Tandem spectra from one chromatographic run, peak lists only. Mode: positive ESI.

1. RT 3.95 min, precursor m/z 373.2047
{"peak_list": {"109.1029": 160, "116.9951": 163, "119.0862": 167, "128.0654": 157, "137.9757": 173, "138.0903": 153, "147.1167": 177, "153.1344": 150, "160.0378": 153, "169.1024": 160, "183.1155": 147, "186.9300": 147, "196.1377": 147, "197.1033": 180, "203.1426": 210, "212.1622": 160, "232.0668": 150, "237.0782": 150, "247.0957": 220, "261.0741": 150, "264.1561": 167, "283.1241": 147, "287.0896": 160, "295.1172": 193, "295.1868": 1000, "295.8699": 147, "296.1541": 187, "296.1809": 440, "312.2354": 153, "327.1278": 173, "331.1891": 270, "332.2118": 173, "334.9418": 167, "357.2377": 440, "370.2407": 160, "371.1910": 160}}

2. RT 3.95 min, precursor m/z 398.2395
{"peak_list": {"138.0341": 600, "138.0786": 831, "147.1209": 677, "166.0531": 646, "187.0716": 692, "192.0119": 708, "194.0527": 585, "194.9076": 723, "202.1312": 646, "207.1134": 631, "217.1603": 554, "224.1075": 554, "227.0610": 738, "231.1157": 600, "234.1484": 646, "268.1206": 754, "271.1317": 1000, "277.0783": 631, "282.2540": 646, "284.1095": 662, "284.8984": 554, "315.1613": 815, "318.1754": 831, "322.2069": 831, "329.1643": 692, "338.1878": 615, "341.0451": 600, "341.1914": 631, "351.1944": 646, "353.1665": 585, "354.9716": 692, "357.2014": 754, "369.1960": 831, "381.2436": 600, "395.9481": 662, "396.2472": 708}}

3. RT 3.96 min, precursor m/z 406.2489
{"peak_list": {"60.8913": 66, "118.0663": 57, "121.0993": 59, "130.0710": 66, "145.0944": 58, "149.0270": 116, "152.0530": 120, "162.0306": 54, "162.9744": 67, "178.0654": 275, "180.0981": 54, "190.0670": 60, "192.0825": 55, "216.0807": 98, "239.0620": 60, "240.2020": 57, "277.1844": 61, "315.1755": 57, "315.2249": 55, "327.9341": 67, "329.1490": 61, "330.1725": 57, "331.1853": 349, "331.2367": 66, "349.1273": 57, "351.1720": 60, "356.2049": 81, "358.2128": 60, "363.1138": 99, "370.2178": 210, "371.2220": 178, "381.2164": 64, "388.2302": 1000, "389.2349": 345, "390.2318": 62, "403.1769": 64}}

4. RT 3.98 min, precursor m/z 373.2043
{"peak_list": {"91.0577": 522, "93.0744": 478, "109.0944": 432, "121.0356": 432, "131.0851": 414, "138.0573": 478, "143.0882": 441, "151.0180": 450, "156.1114": 405, "175.1113": 522, "184.0482": 459, "186.0871": 405, "189.0856": 405, "199.1453": 450, "211.0500": 541, "219.0941": 432, "231.1244": 405, "234.8337": 405, "245.0440": 405, "250.1362": 450, "255.1440": 594, "256.1783": 450, "265.1983": 414, "277.2070": 414, "284.1795": 567, "289.9356": 585, "292.1801": 468, "295.1816": 1000, "313.2521": 495, "331.1888": 1000, "339.2224": 486, "344.2190": 441, "344.7522": 441, "355.0648": 622, "356.1795": 432, "370.9884": 559}}

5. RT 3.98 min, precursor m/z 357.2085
{"peak_list": {"95.0491": 286, "115.9617": 407, "131.0874": 350, "135.0755": 300, "149.0996": 421, "156.1064": 279, "169.1034": 293, "171.1204": 293, "181.1169": 307, "184.1049": 300, "187.1121": 293, "192.1054": 293, "205.1528": 321, "206.9470": 400, "213.0922": 329, "221.1493": 307, "224.9631": 286, "225.1989": 371, "235.1645": 386, "262.2248": 314, "273.1836": 300, "276.1681": 314, "277.1661": 371, "278.2036": 886, "280.2141": 336, "291.1862": 286, "291.2283": 286, "294.1498": 314, "300.1021": 400, "313.1711": 293, "319.2184": 350, "321.9492": 393, "337.0755": 336, "340.1703": 343, "355.1854": 1000, "355.2786": 500}}

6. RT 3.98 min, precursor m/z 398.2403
{"peak_list": {"105.0783": 470, "146.1037": 541, "149.0972": 1000, "189.1595": 470, "196.1095": 459, "199.1340": 470, "201.9950": 517, "207.1217": 635, "213.0905": 694, "221.1197": 482, "228.0814": 459, "241.1495": 459, "249.7177": 553, "257.0742": 717, "260.1340": 470, "261.1365": 494, "263.0860": 529, "275.1068": 576, "280.1608": 729, "286.1692": 717, "294.1805": 459, "301.1547": 517, "304.2053": 576, "317.9441": 482, "322.6602": 494, "323.7731": 612, "326.0907": 459, "340.1815": 482, "341.1732": 482, "341.2283": 494, "348.1010": 482, "350.1628": 529, "352.1679": 600, "362.6544": 470, "364.6660": 612, "369.1877": 517}}

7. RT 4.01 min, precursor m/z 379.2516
{"peak_list": {"121.0355": 94, "122.0966": 103, "123.0833": 89, "133.1041": 114, "179.1373": 81, "197.0944": 72, "205.0842": 80, "216.0788": 90, "224.1427": 85, "235.2057": 87, "237.0806": 83, "240.1643": 109, "255.9519": 70, "259.1172": 78, "271.1594": 70, "273.1162": 85, "279.2285": 70, "283.0865": 70, "290.1906": 78, "291.1152": 87, "291.2009": 83, "300.0846": 78, "310.1561": 70, "311.1559": 72, "320.1978": 70, "323.1714": 72, "333.1838": 72, "341.6546": 70, "342.2141": 76, "343.2162": 72, "344.2194": 81, "348.1898": 94, "359.2056": 80, "360.3079": 116, "377.1807": 118, "377.2286": 1000}}

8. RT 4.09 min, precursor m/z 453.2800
{"peak_list": {"113.0925": 675, "122.0975": 675, "151.0720": 650, "154.1330": 612, "182.0284": 675, "187.0628": 575, "194.9487": 537, "200.0502": 625, "201.0679": 537, "207.1844": 675, "210.1284": 575, "215.0471": 588, "218.0639": 562, "219.1350": 562, "244.1161": 650, "266.1127": 562, "270.1082": 562, "281.0806": 550, "302.2086": 550, "318.1637": 650, "332.1454": 562, "334.2017": 550, "339.1940": 612, "341.1396": 550, "352.1450": 612, "358.2205": 588, "365.1940": 600, "376.2109": 688, "383.2113": 600, "386.2016": 550, "394.2180": 588, "415.3918": 550, "418.2610": 1000, "425.1393": 750, "435.2905": 637, "438.2438": 700}}

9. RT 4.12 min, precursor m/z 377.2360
{"peak_list": {"91.0538": 144, "97.0620": 135, "125.0979": 135, "129.0918": 187, "139.0692": 144, "150.0974": 176, "164.0836": 144, "171.0810": 147, "176.1132": 156, "179.9586": 130, "191.0692": 239, "197.1306": 179, "209.0679": 147, "226.9552": 144, "227.1112": 153, "229.1503": 147, "243.1312": 144, "248.1377": 144, "249.2142": 127, "250.8855": 147, "256.1778": 147, "263.2018": 133, "275.1129": 135, "276.2332": 138, "293.2131": 147, "295.1914": 144, "297.1253": 164, "298.2220": 141, "301.1611": 138, "304.7222": 141, "313.1917": 141, "315.1284": 144, "333.2193": 135, "339.6853": 138, "341.2204": 135, "375.2091": 1000}}

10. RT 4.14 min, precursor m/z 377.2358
{"peak_list": {"105.0681": 218, "135.0477": 116, "151.0184": 116, "167.9794": 121, "169.0982": 137, "175.1112": 114, "185.1339": 137, "195.1435": 127, "203.1479": 116, "205.1214": 124, "205.8661": 127, "215.1291": 132, "217.1452": 225, "247.1265": 121, "250.1487": 114, "259.2936": 116, "264.1524": 134, "269.1151": 119, "278.0593": 129, "281.1911": 121, "282.2067": 119, "291.1603": 127, "293.2064": 121, "296.1912": 142, "309.1035": 114, "309.1581": 129, "313.2450": 116, "320.1304": 147, "331.1526": 121, "341.2981": 132, "342.2806": 134, "343.6554": 132, "345.1847": 147, "345.6989": 119, "364.3658": 134, "375.2123": 1000}}

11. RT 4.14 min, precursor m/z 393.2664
{"peak_list": {"123.0828": 515, "128.0471": 404, "144.0803": 394, "152.9962": 384, "172.1112": 394, "184.0968": 596, "190.0886": 374, "195.1379": 384, "207.1732": 555, "209.1114": 394, "210.1027": 424, "213.0789": 414, "224.9511": 637, "249.0776": 535, "257.1125": 465, "268.0712": 404, "281.1477": 485, "291.0686": 394, "291.1569": 465, "291.1909": 535, "306.8388": 364, "314.1545": 364, "317.2382": 404, "329.1384": 485, "341.2025": 485, "346.1468": 384, "347.1709": 505, "348.1010": 414, "348.1567": 374, "348.9482": 535, "355.1135": 414, "357.2094": 434, "371.1503": 404, "379.9382": 394, "390.2498": 414, "391.2047": 1000}}

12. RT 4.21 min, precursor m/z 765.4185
{"peak_list": {"305.1705": 25, "353.1632": 22, "391.2044": 33, "393.2026": 24, "393.2615": 1000, "394.2633": 305, "395.2622": 66, "396.2134": 21, "407.1991": 21, "419.1982": 22, "421.2168": 25, "433.2523": 39, "505.2454": 20, "509.2690": 22, "587.3276": 21, "649.3560": 21}}

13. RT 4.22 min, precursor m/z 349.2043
{"peak_list": {"107.0668": 537, "127.0762": 573, "135.0780": 671, "145.1048": 939, "148.9881": 573, "153.0270": 659, "159.1125": 524, "169.0493": 598, "171.0269": 1000, "171.0987": 561, "175.1168": 781, "176.1138": 598, "197.1284": 561, "205.1246": 634, "206.1092": 549, "212.1302": 634, "213.1593": 549, "217.1367": 683, "238.0536": 561, "239.1943": 561, "247.1738": 549, "251.1205": 524, "255.0839": 573, "261.0790": 634, "269.0988": 561, "270.9208": 659, "273.1826": 963, "275.1949": 537, "281.1048": 500, "283.1306": 512, "317.2068": 610, "320.1914": 598, "329.1373": 598, "332.1210": 634, "337.1088": 598, "347.2178": 781}}

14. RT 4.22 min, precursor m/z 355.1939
{"peak_list": {"98.1023": 68, "105.0744": 79, "107.0845": 93, "121.0689": 79, "128.0630": 78, "129.0673": 70, "131.0124": 68, "143.0836": 68, "145.0984": 68, "147.1136": 75, "149.1266": 124, "155.0739": 84, "162.0990": 89, "165.0876": 82, "166.0992": 71, "177.9888": 85, "181.0020": 85, "183.1154": 71, "191.1441": 101, "193.1158": 70, "195.1132": 70, "211.1342": 68, "243.1692": 71, "265.1857": 89, "275.1979": 236, "279.1893": 87, "297.1628": 76, "303.2298": 98, "307.2245": 104, "314.1691": 78, "319.2188": 149, "323.2115": 81, "335.2549": 90, "353.1676": 1000, "353.2260": 311, "355.1890": 432}}

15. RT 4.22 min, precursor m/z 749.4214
{"peak_list": {"177.0209": 61, "179.0658": 75, "192.0091": 69, "275.1567": 73, "289.1788": 151, "337.2031": 61, "353.1724": 84, "356.1875": 61, "377.2253": 457, "378.2334": 119, "379.0780": 61, "379.2396": 273, "380.2443": 57, "381.2549": 153, "391.2373": 77, "393.2575": 1000, "393.3116": 164, "394.2646": 220, "396.2570": 57, "397.1449": 83, "397.2500": 68, "401.2266": 60, "419.2021": 92, "421.2181": 151, "422.2236": 91, "437.1849": 63, "438.1450": 80, "438.2597": 67, "439.1496": 60, "454.2423": 57, "481.2112": 59, "518.1409": 65, "661.3558": 59, "704.4315": 60, "740.2853": 60, "747.3903": 427}}

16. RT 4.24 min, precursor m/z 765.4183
{"peak_list": {"289.1718": 27, "337.1933": 21, "393.2601": 1000, "394.2631": 303, "395.2640": 47, "421.2195": 32}}

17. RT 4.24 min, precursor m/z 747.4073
{"peak_list": {"137.0466": 62, "162.0608": 61, "207.0759": 61, "230.1271": 71, "255.1962": 67, "259.0246": 67, "264.1558": 57, "276.1974": 56, "277.1807": 59, "289.1747": 291, "290.2273": 62, "290.2545": 66, "307.1852": 157, "309.1618": 64, "331.1846": 60, "347.1957": 61, "353.1698": 163, "375.2132": 95, "376.2207": 70, "377.2284": 526, "378.2306": 163, "379.2451": 208, "380.2566": 105, "381.2611": 90, "392.2139": 84, "393.2607": 1000, "394.2607": 302, "395.2718": 82, "419.2014": 128, "421.2228": 113, "434.2663": 79, "437.2144": 61, "437.2467": 80, "439.2222": 152, "439.6624": 56, "542.7269": 65}}

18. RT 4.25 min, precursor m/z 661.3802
{"peak_list": {"109.1132": 57, "119.0860": 59, "138.1018": 57, "139.1138": 53, "174.1356": 52, "201.1417": 60, "205.0759": 63, "211.0068": 51, "259.1880": 50, "263.1992": 55, "268.1007": 52, "283.0869": 51, "304.2263": 66, "329.2108": 54, "333.1575": 73, "347.2254": 52, "349.1995": 62, "350.2003": 114, "351.2161": 114, "353.1683": 1000, "353.2273": 127, "353.2820": 61, "354.1707": 197, "355.1860": 140, "371.1830": 52, "393.2574": 367, "394.2614": 99, "472.3106": 55, "489.2294": 51, "511.2994": 60, "562.3382": 61, "616.5952": 53, "624.3589": 75, "641.3506": 73, "642.3664": 59, "655.7929": 54}}

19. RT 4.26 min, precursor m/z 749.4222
{"peak_list": {"151.1117": 41, "162.0886": 50, "249.1582": 45, "270.1609": 42, "274.1569": 41, "289.1779": 126, "290.1831": 61, "307.1857": 46, "327.1663": 49, "331.1935": 68, "353.1724": 89, "354.1706": 65, "375.2111": 64, "377.2294": 941, "378.2311": 182, "379.2425": 165, "380.2430": 84, "381.2604": 49, "383.2025": 52, "393.2594": 1000, "394.2600": 302, "395.2658": 54, "396.2741": 54, "405.6538": 44, "413.1401": 42, "415.6684": 48, "419.2001": 89, "421.2178": 100, "437.1820": 68, "441.2771": 43, "442.1990": 54, "444.2286": 43, "503.2572": 44, "508.2165": 42, "572.2027": 44, "747.3922": 505}}

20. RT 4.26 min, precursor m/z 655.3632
{"peak_list": {"107.0811": 73, "148.9636": 83, "153.0184": 71, "192.0420": 74, "207.0988": 78, "234.1084": 74, "255.0772": 83, "255.2012": 100, "278.0810": 145, "301.0891": 84, "312.1435": 74, "329.1426": 265, "330.1436": 100, "331.1729": 81, "345.1683": 103, "346.1765": 73, "347.1539": 284, "347.2175": 149, "347.2586": 106, "348.1618": 83, "349.1969": 1000, "350.2004": 289, "351.2460": 74, "365.1632": 118, "393.2603": 152, "394.2611": 78, "404.1039": 81, "404.1519": 112, "502.7662": 105, "503.2661": 93, "539.2732": 91, "576.3140": 74, "587.1775": 73, "613.3176": 78, "629.3768": 74, "653.3556": 74}}

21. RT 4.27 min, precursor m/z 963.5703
{"peak_list": {"209.0395": 65, "237.0808": 63, "292.1665": 76, "316.2005": 63, "329.1432": 239, "343.1429": 73, "347.1525": 734, "348.1462": 74, "353.0612": 66, "353.1678": 509, "354.1710": 68, "355.1848": 66, "365.1626": 336, "366.1614": 172, "371.1812": 73, "385.1066": 63, "390.2139": 68, "423.0496": 63, "432.2858": 71, "458.1910": 71, "467.2761": 70, "524.4567": 70, "533.0838": 63, "556.2002": 65, "558.6625": 65, "587.7130": 71, "631.2766": 65, "655.3476": 1000, "656.3471": 333, "656.4605": 92, "657.3022": 76, "657.3585": 84, "659.3937": 66, "661.3808": 95, "789.3487": 65, "849.2306": 79}}

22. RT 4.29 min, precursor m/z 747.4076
{"peak_list": {"164.8265": 60, "177.0947": 79, "289.1772": 221, "303.1058": 62, "308.1908": 75, "330.0453": 85, "332.1966": 67, "334.1838": 61, "350.1984": 74, "353.1704": 96, "364.2821": 63, "374.8730": 63, "375.2096": 98, "376.2108": 89, "377.2284": 1000, "378.2328": 194, "379.2454": 71, "381.2700": 62, "393.2587": 946, "394.2657": 184, "404.2398": 93, "415.2463": 66, "419.2060": 358, "421.2195": 84, "422.2284": 92, "434.2727": 89, "437.1914": 176, "438.1960": 94, "439.2380": 80, "442.2682": 70, "499.0242": 71, "541.2484": 61, "718.3705": 65, "745.3134": 98, "745.3586": 62, "745.4206": 101}}

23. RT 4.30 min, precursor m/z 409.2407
{"peak_list": {"132.0805": 105, "144.9871": 84, "149.0340": 88, "152.9937": 101, "154.9968": 99, "166.9774": 89, "174.0619": 101, "176.9968": 95, "183.0774": 82, "216.0701": 93, "227.0695": 95, "257.0645": 84, "258.1251": 101, "270.9793": 86, "278.0592": 132, "286.1523": 84, "289.1092": 113, "293.0789": 86, "296.9178": 84, "303.0503": 103, "331.1880": 1000, "332.1385": 101, "332.1901": 200, "333.1826": 82, "333.2044": 128, "349.1618": 84, "351.1861": 105, "352.2014": 99, "360.1873": 99, "382.1798": 171, "382.2266": 86, "382.6836": 86, "386.1160": 111, "391.6895": 187, "400.1963": 97, "407.1864": 82}}

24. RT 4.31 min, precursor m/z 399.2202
{"peak_list": {"119.0794": 81, "126.0639": 60, "131.0851": 95, "132.0576": 55, "133.0981": 63, "135.0801": 50, "159.1123": 135, "173.1310": 52, "181.1168": 50, "190.8467": 48, "232.1846": 50, "240.0966": 60, "256.0731": 55, "276.1641": 48, "286.7856": 51, "290.0881": 48, "292.0609": 52, "293.2186": 57, "297.0550": 67, "299.2004": 52, "319.2193": 51, "339.1903": 1000, "341.2101": 54, "353.1651": 89, "360.2175": 57, "361.3668": 53, "365.1585": 103, "368.0259": 55, "378.2176": 51, "381.2389": 62, "381.6820": 65, "382.1778": 79, "382.6837": 63, "383.1299": 55, "391.1932": 60, "397.1957": 64}}

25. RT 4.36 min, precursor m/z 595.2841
{"peak_list": {"187.0005": 266, "205.1158": 202, "242.1644": 277, "263.1184": 234, "269.1381": 415, "287.1162": 229, "287.1500": 213, "287.3119": 207, "289.1060": 277, "289.1737": 351, "291.2013": 239, "293.2120": 213, "311.0439": 223, "323.0860": 229, "331.1863": 1000, "332.1884": 362, "361.1241": 245, "362.1469": 239, "379.7018": 303, "400.2205": 239, "423.2135": 234, "425.1730": 250, "452.7329": 245, "455.2605": 239, "456.3823": 282, "458.9200": 277, "469.1669": 239, "491.7993": 223, "515.8595": 250, "544.7179": 218, "547.3400": 213, "564.0480": 234, "580.1766": 213, "590.7327": 255, "592.3022": 436, "593.2738": 239}}

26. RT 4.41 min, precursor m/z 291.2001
{"peak_list": {"103.0661": 159, "107.0872": 209, "121.0991": 176, "125.0974": 172, "139.1445": 176, "145.0947": 159, "147.0820": 169, "151.0726": 162, "151.1095": 260, "152.0572": 172, "159.1173": 159, "160.1320": 1000, "161.1319": 247, "167.0674": 159, "175.1185": 182, "177.1330": 169, "179.1001": 311, "189.1649": 162, "195.2519": 166, "205.0473": 162, "210.0680": 166, "214.1173": 172, "224.1368": 196, "225.1063": 166, "230.1721": 162, "233.1439": 179, "255.1764": 213, "262.9213": 162, "263.2029": 291, "265.0815": 172, "273.1839": 943, "273.2184": 709, "274.1876": 365, "275.2017": 274, "289.1337": 264, "289.1775": 838}}

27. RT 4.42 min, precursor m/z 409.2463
{"peak_list": {"105.0722": 46, "133.1028": 50, "159.9821": 49, "164.0583": 65, "170.9876": 48, "178.0655": 53, "185.1313": 63, "187.1474": 51, "201.0371": 51, "202.0770": 55, "215.0502": 62, "218.0200": 60, "232.0238": 50, "238.1238": 49, "247.0388": 48, "273.1526": 47, "277.1937": 49, "291.1263": 47, "301.1442": 62, "309.1266": 48, "313.3788": 48, "315.1606": 56, "320.2229": 64, "321.1817": 68, "329.1419": 48, "329.1816": 47, "331.1856": 1000, "332.1872": 362, "333.2001": 211, "334.2096": 48, "345.1032": 50, "349.2530": 49, "350.1425": 50, "363.2478": 60, "365.1561": 61, "407.2293": 60}}

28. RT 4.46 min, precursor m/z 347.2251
{"peak_list": {"93.0708": 414, "125.0985": 353, "135.0481": 371, "145.0666": 1000, "145.1002": 397, "149.0636": 388, "157.0607": 371, "163.1105": 362, "172.1273": 379, "182.1071": 483, "185.1331": 405, "191.1471": 388, "217.1135": 509, "227.0372": 388, "229.0901": 362, "233.1568": 362, "236.2364": 379, "269.1419": 422, "273.1709": 431, "275.2066": 362, "276.1616": 371, "277.2045": 509, "287.1438": 371, "304.2790": 414, "305.1580": 397, "308.1939": 448, "309.2465": 422, "311.1570": 474, "317.0843": 759, "317.1505": 517, "326.1743": 362, "331.1339": 552, "331.1935": 397, "333.1414": 397, "345.1669": 664, "345.2374": 664}}

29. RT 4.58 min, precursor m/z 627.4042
{"peak_list": {"174.1707": 89, "179.1391": 79, "223.1461": 70, "263.1496": 89, "265.1619": 80, "269.1801": 84, "273.1890": 80, "280.1417": 75, "281.1755": 99, "282.8937": 87, "299.2266": 73, "305.2722": 77, "315.2291": 1000, "316.2320": 147, "317.2721": 166, "319.2852": 85, "322.2370": 91, "333.2418": 598, "334.2479": 267, "335.2180": 85, "335.2471": 79, "341.9978": 77, "351.2586": 156, "352.2733": 75, "358.2735": 79, "378.3347": 80, "422.1102": 77, "453.2293": 116, "513.3431": 75, "558.0266": 109, "591.4963": 89, "608.4127": 77, "609.5047": 159, "610.5212": 178, "625.0664": 72, "625.4518": 84}}

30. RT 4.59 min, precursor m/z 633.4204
{"peak_list": {"76.9519": 48, "135.1419": 60, "149.0931": 59, "191.1111": 56, "229.1633": 65, "273.1001": 48, "316.2195": 45, "317.2166": 61, "322.2477": 48, "325.0481": 65, "332.1564": 49, "335.2398": 45, "336.3013": 54, "337.2354": 46, "338.2373": 46, "339.2641": 1000, "340.2673": 250, "341.2571": 52, "343.2395": 50, "347.2561": 48, "352.2578": 52, "361.2562": 45, "362.3087": 46, "364.2132": 50, "365.2548": 52, "379.3304": 75, "417.3268": 54, "457.4045": 54, "498.3637": 52, "505.3826": 49, "527.3735": 105, "534.3860": 48, "547.1662": 49, "602.5009": 53, "630.5461": 50, "631.4527": 50}}

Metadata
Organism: Cyanobacteria
MS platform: maXis
Preparation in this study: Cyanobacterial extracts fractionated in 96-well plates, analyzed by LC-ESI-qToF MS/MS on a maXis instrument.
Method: LC-ESI-qToF MS/MS, maXis
Dataset: Cyanobacteria
MassIVE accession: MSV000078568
